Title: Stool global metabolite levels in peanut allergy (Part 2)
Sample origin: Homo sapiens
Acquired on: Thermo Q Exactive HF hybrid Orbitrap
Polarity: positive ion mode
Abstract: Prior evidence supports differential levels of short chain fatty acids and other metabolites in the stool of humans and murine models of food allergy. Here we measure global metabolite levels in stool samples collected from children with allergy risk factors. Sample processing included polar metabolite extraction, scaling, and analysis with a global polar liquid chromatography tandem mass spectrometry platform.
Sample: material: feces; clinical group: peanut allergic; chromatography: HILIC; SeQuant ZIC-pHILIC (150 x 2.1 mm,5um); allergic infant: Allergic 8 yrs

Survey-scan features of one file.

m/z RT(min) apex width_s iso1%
159.1131 9.08 2.7e5 10 -
234.1346 9.08 2.1e5 32 -
72.0924 9.08 1.6e5 10 -
88.0764 9.08 1.5e5 17 -
128.0710 9.08 1.5e5 30 -
130.1400 9.08 1.5e5 13 -
157.0614 9.08 1.3e5 6 -
334.1876 9.08 1.2e5 7 -
313.1741 9.08 1.1e5 11 -
188.0924 9.11 5.1e5 28 -
342.1412 9.11 1.9e5 20 -
302.1329 9.11 1.8e5 16 -
474.2155 9.11 1.7e5 13 -
118.3684 9.11 1.4e5 15 -
146.1125 9.11 1.4e5 10 -
329.1723 9.11 1.4e5 17 -
123.0974 9.11 1.4e5 14 -
229.1189 9.11 1.1e5 9 -
316.1374 9.13 6.7e5 11 8
247.1105 9.13 4.4e5 18 -
340.1776 9.13 4.0e5 17 -
374.1670 9.13 4.0e5 17 27
118.3921 9.13 3.8e5 10 -
192.0874 9.13 2.1e5 5 -
132.0921 9.13 2.0e5 11 -
117.8058 9.13 1.7e5 12 -
480.2190 9.13 1.6e5 10 -
144.1022 9.13 1.5e5 8 -
334.1838 9.13 1.1e5 10 -
274.0906 9.15 6.1e5 17 -
203.0535 9.15 4.4e5 20 -
117.7821 9.15 4.4e5 10 18
173.0924 9.15 3.5e5 25 -
77.0919 9.15 3.1e5 14 -
135.1017 9.15 3.0e5 14 -
198.1969 9.15 2.8e5 23 -
164.0924 9.15 2.8e5 4 -
123.0969 9.15 2.3e5 10 -
174.0707 9.15 2.3e5 14 -
379.1225 9.15 1.2e5 7 -
316.1406 9.18 4.8e5 15 11
100.0763 9.18 3.6e5 23 -
219.1047 9.18 3.2e5 14 -
159.1133 9.18 2.8e5 8 -
203.0519 9.18 2.7e5 21 -
379.1188 9.18 2.6e5 9 -
204.1225 9.18 2.0e5 14 -
474.2206 9.18 1.8e5 8 -
299.1613 9.18 1.4e5 5 -
363.1398 9.18 1.3e5 8 -
372.1865 9.18 1.3e5 6 -
239.1401 9.18 1.2e5 6 -
200.0909 9.20 6.4e5 17 -
205.0909 9.20 5.6e5 13 -
116.0484 9.20 5.0e5 5 -
161.1006 9.20 4.7e5 5 -
374.1636 9.20 4.1e5 17 27
261.1457 9.20 4.0e5 50 -
318.1669 9.20 3.3e5 7 -
174.0716 9.20 3.1e5 8 -
278.1219 9.20 2.4e5 15 -
260.1225 9.20 2.2e5 14 -
296.1350 9.20 2.2e5 11 -
116.0926 9.20 2.1e5 6 -
213.0994 9.20 2.1e5 8 -
254.1009 9.20 2.0e5 33 -
250.1413 9.20 1.6e5 14 -
335.1793 9.20 1.3e5 11 -
185.0643 9.20 1.3e5 8 -
319.1484 9.20 1.1e5 14 -
274.0930 9.22 6.9e5 16 16
250.1385 9.22 2.6e5 8 -
275.1221 9.22 2.6e5 14 -
266.1246 9.22 2.2e5 33 -
164.0737 9.22 2.1e5 7 -
211.0710 9.22 1.8e5 7 -
285.1538 9.22 1.7e5 8 -
314.0857 9.22 1.6e5 10 -
284.0972 9.22 1.6e5 11 -
245.1234 9.22 1.3e5 11 -
201.0878 9.22 1.2e5 8 -
346.1607 9.22 1.2e5 7 -
275.1251 9.24 2.9e5 14 -
166.0869 9.24 1.8e5 12 -
308.1319 9.24 1.8e5 8 -
315.1646 9.24 1.8e5 11 -
318.1644 9.24 1.7e5 11 -
260.1982 9.24 1.7e5 18 -
134.0814 9.27 5.2e5 17 -
261.1431 9.27 4.8e5 25 11
164.0746 9.27 2.1e5 9 -
260.1955 9.27 1.3e5 23 -
98.0607 9.27 1.3e5 6 -
214.1064 9.27 1.3e5 16 -
368.1542 9.27 1.2e5 10 -
345.2222 9.27 1.1e5 6 -
300.3384 9.29 3.4e5 15 -
171.1134 9.29 2.8e5 13 -
211.0722 9.29 2.7e5 9 -
260.1252 9.29 2.7e5 17 -
